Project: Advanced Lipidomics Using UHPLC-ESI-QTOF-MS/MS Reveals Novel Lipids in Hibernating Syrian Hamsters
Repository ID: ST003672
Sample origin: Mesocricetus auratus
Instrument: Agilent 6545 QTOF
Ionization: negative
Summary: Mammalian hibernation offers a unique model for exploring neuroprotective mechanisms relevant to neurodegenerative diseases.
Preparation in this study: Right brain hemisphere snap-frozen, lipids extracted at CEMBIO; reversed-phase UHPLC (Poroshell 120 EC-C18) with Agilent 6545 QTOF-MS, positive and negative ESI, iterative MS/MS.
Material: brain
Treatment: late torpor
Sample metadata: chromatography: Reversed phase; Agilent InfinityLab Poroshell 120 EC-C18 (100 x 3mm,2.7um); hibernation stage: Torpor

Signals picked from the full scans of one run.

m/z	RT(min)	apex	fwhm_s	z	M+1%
650.301	11.30	2.0e3	7	1	39
628.320	11.30	1.3e3	5	-	-
1150.083	11.30	1.2e3	4	1	80
732.304	11.30	1.2e3	6	-	-
607.541	11.30	1.1e3	6	-	-
582.392	11.30	7.9e2	6	-	-
722.593	11.30	7.9e2	7	-	-
876.838	11.30	7.7e2	4	-	-
158.974	11.31	4.7e3	8	1	14
1316.085	11.31	2.5e3	5	1	81
884.774	11.31	1.8e3	7	1	71
525.467	11.31	1.6e3	7	-	-
684.523	11.31	1.4e3	7	1	58
568.299	11.31	1.3e3	7	-	-
704.552	11.31	1.2e3	9	-	-
892.732	11.31	1.2e3	6	-	-
814.305	11.31	1.1e3	5	-	-
593.530	11.31	1.0e3	8	-	-
930.539	11.31	1.0e3	7	-	-
668.545	11.31	9.5e2	7	-	-
710.322	11.31	8.7e2	4	-	-
836.536	11.31	6.9e2	9	-	-
623.518	11.31	6.5e2	6	-	-
180.974	11.31	1.4e3	56	-	-
644.506	11.31	1.3e3	6	1	49
780.555	11.31	1.1e3	7	1	55
609.544	11.31	1.0e3	6	-	-
591.532	11.31	8.3e2	7	-	-
117.018	11.31	8.1e2	4	-	-
682.557	11.31	6.9e2	6	-	-
654.566	11.32	2.7e3	8	1	56
646.503	11.32	2.4e3	6	1	55
663.569	11.32	1.3e3	8	-	-
656.548	11.32	1.1e3	8	-	-
1160.556	11.32	1.1e3	7	-	-
697.580	11.32	9.7e2	7	-	-
681.536	11.33	2.4e3	9	-	-
664.516	11.33	1.6e3	6	1	41
846.791	11.33	1.6e3	6	1	57
640.551	11.33	1.5e3	7	1	50
692.598	11.33	1.1e3	7	-	-
626.306	11.33	1.0e3	8	-	-
908.649	11.33	9.2e2	5	-	-
694.494	11.33	7.1e2	6	-	-
625.410	11.34	2.4e3	7	-	-
592.528	11.34	2.2e3	8	-	-
429.013	11.34	1.0e3	12	-	-
638.571	11.34	1.0e3	7	-	-
668.513	11.34	7.1e2	5	-	-
1063.651	11.35	2.5e3	6	1	62
696.577	11.35	2.0e3	8	-	-
638.537	11.35	1.1e3	8	-	-
176.948	11.35	6.8e2	11	-	-
1145.654	11.36	1.2e3	5	1	64
684.578	11.36	8.2e2	6	-	-
149.978	11.36	7.1e2	8	-	-
802.639	11.36	1.5e3	5	1	65
921.630	11.36	1.1e3	5	1	62
651.477	11.36	8.3e2	6	-	-
116.972	11.36	8.2e2	13	-	-
875.600	11.36	6.7e2	4	-	-
596.531	11.37	1.2e3	10	-	-
861.484	11.38	1.6e3	6	1	51
858.554	11.39	2.1e3	12	-	-
924.591	11.39	1.1e3	5	-	-
880.564	11.39	9.2e2	4	-	-
1230.620	11.39	8.3e2	4	1	57
746.569	11.39	6.9e2	5	-	-
765.563	11.39	6.7e2	2	-	-
670.566	11.39	6.7e2	10	-	-
1007.657	11.39	6.5e2	3	-	-
843.655	11.40	3.5e3	6	1	58
823.616	11.40	3.5e3	2	-	-
798.563	11.40	1.1e3	8	-	-
943.487	11.40	9.0e2	5	-	-
154.946	11.40	8.9e2	14	-	-
1148.617	11.41	2.5e3	5	1	56
925.657	11.41	1.1e3	8	1	58
101.060	11.41	9.7e2	29	-	-
860.566	11.41	9.7e2	6	-	-
960.574	11.41	7.8e2	12	1	64
1006.594	11.41	7.3e2	6	-	-
845.606	11.41	6.7e2	3	-	-
905.605	11.41	1.3e3	4	-	-
199.170	11.41	1.2e3	40	-	-
757.499	11.41	1.1e3	5	1	41
879.568	11.41	9.2e2	6	-	-
110.992	11.41	7.7e2	11	-	-
633.365	11.41	7.7e2	6	-	-
965.998	11.41	7.3e2	36	-	-
1190.606	11.41	7.0e2	5	-	-
1058.637	11.41	6.5e2	2	-	-
976.636	11.42	2.0e3	4	1	48
1021.660	11.42	7.1e2	4	-	-
918.582	11.42	7.1e2	6	-	-
960.634	11.42	7.0e2	4	-	-
186.112	11.42	7.0e2	8	-	-
667.598	11.43	4.1e3	8	1	50
938.653	11.43	3.1e3	5	-	-
725.555	11.43	1.9e3	7	-	-
